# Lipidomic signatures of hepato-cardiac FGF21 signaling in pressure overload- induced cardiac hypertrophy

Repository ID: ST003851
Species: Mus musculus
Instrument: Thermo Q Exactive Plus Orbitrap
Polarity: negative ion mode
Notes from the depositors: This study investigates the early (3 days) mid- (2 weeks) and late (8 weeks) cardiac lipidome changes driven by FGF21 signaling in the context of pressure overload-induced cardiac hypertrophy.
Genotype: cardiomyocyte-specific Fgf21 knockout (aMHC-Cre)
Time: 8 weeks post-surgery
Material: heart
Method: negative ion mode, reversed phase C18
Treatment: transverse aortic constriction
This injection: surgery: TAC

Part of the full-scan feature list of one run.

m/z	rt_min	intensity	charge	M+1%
1046.864	13.55	7.6e4	-	-
627.551	13.55	6.5e4	-	-
877.702	13.56	2.8e5	1	50
913.664	13.56	2.3e5	1	45
994.606	13.56	2.3e5	1	67
786.648	13.56	2.1e5	-	-
654.580	13.56	1.4e5	1	59
839.620	13.56	1.2e5	-	-
848.639	13.56	8.1e4	-	-
782.608	13.56	8.0e4	-	-
513.036	13.56	6.5e4	-	-
615.046	13.56	6.2e4	-	-
332.998	13.56	6.0e4	-	-
637.590	13.58	4.2e5	1	35
259.001	13.58	1.2e5	-	-
1048.739	13.58	9.6e4	-	-
710.650	13.58	8.6e4	-	-
824.621	13.58	7.0e4	-	-
695.504	13.58	6.9e4	-	-
253.010	13.58	6.8e4	-	-
477.018	13.58	6.8e4	-	-
798.603	13.59	2.1e5	1	47
591.028	13.59	6.1e4	-	-
640.589	13.60	3.5e5	1	35
920.677	13.60	9.4e4	1	68
874.654	13.62	1.1e5	1	60
1024.739	13.63	2.9e5	1	67
199.850	13.64	2.5e5	-	-
525.019	13.64	6.3e4	-	-
710.632	13.67	3.0e5	1	44
201.858	13.67	1.7e5	-	-
210.848	13.67	1.6e5	-	-
727.622	13.67	1.4e5	-	-
335.857	13.67	1.2e5	-	-
338.858	13.67	1.1e5	-	-
192.855	13.67	7.6e4	-	-
197.906	13.67	6.9e4	-	-
846.660	13.69	1.8e5	1	55
248.826	13.69	1.7e5	-	-
258.901	13.69	1.3e5	-	-
212.910	13.69	8.5e4	-	-
247.899	13.69	6.7e4	-	-
820.645	13.71	3.6e5	1	49
176.858	13.71	1.3e5	-	-
244.823	13.72	3.6e5	-	-
240.825	13.72	2.9e5	-	-
171.884	13.72	2.5e5	-	-
808.624	13.72	2.3e5	-	-
219.875	13.72	1.3e5	-	-
190.858	13.72	1.2e5	-	-
218.877	13.72	1.2e5	-	-
197.807	13.72	7.5e4	-	-
859.664	13.73	3.9e5	-	-
243.824	13.73	3.8e5	-	-
701.606	13.73	2.2e5	-	-
782.608	13.73	1.3e5	1	45
195.854	13.73	8.7e4	-	-
190.086	13.73	6.5e4	-	-
304.866	13.73	6.1e4	-	-
230.988	13.73	6.0e4	-	-
217.878	13.75	4.1e5	-	-
832.625	13.75	3.1e5	1	51
336.856	13.75	2.7e5	-	-
245.824	13.75	2.1e5	-	-
210.848	13.75	1.3e5	-	-
197.851	13.75	1.1e5	-	-
874.700	13.76	3.3e5	-	-
212.997	13.76	7.5e4	-	-
922.692	13.76	6.6e4	-	-
220.877	13.77	2.1e5	-	-
900.672	13.77	1.7e5	-	-
1050.754	13.77	1.3e5	1	66
1055.734	13.77	1.1e5	1	64
896.677	13.77	8.3e4	-	-
173.881	13.77	7.6e4	-	-
247.892	13.79	4.1e5	-	-
806.608	13.79	3.8e5	1	57
668.576	13.79	1.8e5	-	-
836.618	13.79	1.6e5	-	-
962.687	13.79	1.5e5	1	71
894.672	13.79	1.4e5	-	-
246.895	13.79	1.2e5	-	-
1018.742	13.79	1.2e5	-	-
206.878	13.79	9.0e4	-	-
195.810	13.79	6.6e4	-	-
792.583	13.80	3.3e5	1	48
848.696	13.80	1.9e5	-	-
176.858	13.80	1.8e5	-	-
333.857	13.80	1.6e5	-	-
249.892	13.80	9.8e4	-	-
257.005	13.80	8.7e4	-	-
301.012	13.80	7.3e4	-	-
327.008	13.80	6.2e4	-	-
210.848	13.82	2.2e5	-	-
885.708	13.82	2.1e5	1	52
164.888	13.82	1.5e5	-	-
245.004	13.82	8.7e4	-	-
180.889	13.82	6.4e4	-	-
565.049	13.83	7.5e4	-	-
367.004	13.83	7.1e4	-	-
575.053	13.83	6.3e4	-	-
799.661	13.85	2.5e5	-	-
888.671	13.85	2.2e5	-	-
742.633	13.85	1.6e5	1	50
746.614	13.85	1.4e5	1	75
839.620	13.85	1.4e5	1	51
844.596	13.85	1.3e5	-	-
279.172	13.85	1.2e5	-	-
695.505	13.85	8.7e4	-	-
627.552	13.85	8.2e4	-	-
898.692	13.85	7.8e4	1	76
638.593	13.85	7.1e4	-	-
623.035	13.85	6.8e4	-	-
641.045	13.85	6.5e4	-	-
369.036	13.85	6.4e4	-	-
571.041	13.85	6.4e4	-	-
808.624	13.86	3.6e5	1	46
799.674	13.86	3.4e5	1	54
1008.744	13.86	2.5e5	1	50
1008.622	13.86	2.4e5	1	64
927.680	13.86	2.3e5	1	68
758.608	13.86	2.0e5	1	69
862.655	13.86	1.7e5	1	52
746.608	13.86	1.5e5	1	70
473.283	13.86	1.5e5	-	-
1007.623	13.86	1.4e5	-	-
1139.879	13.86	9.7e4	1	57
764.608	13.86	8.8e4	-	-
461.043	13.86	7.3e4	-	-
781.615	13.86	6.5e4	-	-
399.010	13.86	6.4e4	-	-
411.010	13.86	6.2e4	-	-
1044.856	13.86	6.1e4	-	-
713.621	13.86	6.0e4	-	-
445.032	13.86	6.0e4	-	-
725.642	13.87	1.6e5	-	-
561.037	13.87	8.0e4	-	-
513.019	13.87	6.5e4	-	-
599.520	13.87	6.4e4	-	-
210.848	13.88	2.0e5	-	-
176.858	13.88	1.8e5	-	-
1100.770	13.88	1.5e5	1	80
433.012	13.88	9.0e4	-	-
252.990	13.88	8.3e4	-	-
307.002	13.88	8.1e4	-	-
214.098	13.88	6.8e4	-	-
247.109	13.88	6.6e4	-	-
559.021	13.88	6.4e4	-	-
749.589	13.90	3.3e5	1	51
782.607	13.90	2.3e5	1	69
469.030	13.90	8.6e4	-	-
569.024	13.90	8.5e4	-	-
513.036	13.90	6.6e4	-	-
509.044	13.90	6.5e4	-	-
589.032	13.90	6.1e4	-	-
298.996	13.90	6.1e4	-	-
1000.739	13.91	3.2e5	1	77
874.634	13.91	2.5e5	1	55
889.675	13.91	1.2e5	-	-
389.006	13.91	6.8e4	-	-
597.056	13.91	6.3e4	-	-
615.046	13.91	6.2e4	-	-
232.930	13.94	6.9e4	-	-
176.997	13.94	6.6e4	-	-
1026.755	13.95	2.4e5	1	49
938.687	13.95	1.3e5	1	54
327.191	13.95	7.2e4	-	-
397.227	13.95	6.3e4	-	-
467.034	13.95	6.2e4	-	-
391.002	13.95	6.0e4	-	-
236.930	13.97	1.7e5	-	-
698.631	13.97	1.6e5	-	-
234.929	13.97	1.4e5	-	-
180.988	13.97	1.1e5	-	-
204.989	13.97	1.0e5	-	-
230.931	13.97	9.8e4	-	-
423.008	13.97	6.8e4	-	-
679.059	13.97	6.7e4	-	-
1007.733	13.99	3.2e5	1	88
199.850	13.99	2.8e5	-	-
798.480	13.99	1.4e5	-	-
1034.759	13.99	8.5e4	-	-
152.885	13.99	7.7e4	-	-
633.037	13.99	7.6e4	-	-
517.031	13.99	7.5e4	-	-
397.031	13.99	7.5e4	-	-
238.932	13.99	7.3e4	-	-
481.013	13.99	7.2e4	-	-
230.988	13.99	6.7e4	-	-
353.216	13.99	6.3e4	-	-
1076.770	14.00	2.1e5	1	66
1011.873	14.00	1.2e5	1	70
218.877	14.00	1.1e5	-	-
826.634	14.00	1.1e5	-	-
202.993	14.00	8.4e4	-	-
1028.866	14.00	8.1e4	-	-
160.973	14.00	7.5e4	-	-
515.015	14.00	7.3e4	-	-
264.991	14.00	7.2e4	-	-
182.986	14.00	6.9e4	-	-
